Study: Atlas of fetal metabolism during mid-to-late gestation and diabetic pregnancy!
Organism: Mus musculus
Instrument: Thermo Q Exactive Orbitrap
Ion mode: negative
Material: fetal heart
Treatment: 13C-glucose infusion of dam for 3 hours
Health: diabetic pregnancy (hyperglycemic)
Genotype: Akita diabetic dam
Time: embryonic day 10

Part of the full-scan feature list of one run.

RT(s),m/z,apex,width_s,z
973,368.8411,9.4e4,45,-
973,371.8458,9.2e4,17,-
973,872.6461,9.1e4,14,-
973,888.6196,6.6e4,34,-
973,269.9006,6.1e4,21,-
973,599.7476,3.9e4,34,-
973,203.9284,3.9e4,17,-
976,161.9563,2.0e5,31,-
976,554.7528,1.5e5,42,-
976,116.9439,1.5e5,31,-
976,488.7812,1.5e5,42,-
976,244.9309,1.3e5,24,-
976,158.9490,1.2e5,27,-
976,532.7714,1.2e5,42,-
976,269.8797,1.1e5,21,-
976,138.9219,9.3e4,27,-
976,116.9732,9.0e4,42,-
976,344.8614,8.5e4,17,-
976,306.8669,6.9e4,24,-
976,594.7458,6.8e4,38,-
976,138.9347,6.6e4,21,-
976,782.6554,6.2e4,38,-
976,163.9356,5.9e4,31,-
976,138.9458,5.8e4,17,-
976,375.8437,5.0e4,17,-
976,138.9359,4.8e4,21,-
976,366.8687,4.6e4,17,-
976,180.9510,4.4e4,24,-
976,488.8071,4.3e4,17,-
976,309.8722,4.3e4,38,-
976,638.7350,4.2e4,38,-
976,184.9893,3.3e4,34,-
976,406.8232,2.6e4,17,-
976,906.5915,2.6e4,24,-
976,391.8176,1.9e4,49,-
979,282.8872,3.0e5,21,-
979,260.9052,2.8e5,24,-
979,464.7626,2.4e5,45,-
979,156.9123,2.3e5,21,-
979,238.8587,2.2e5,17,-
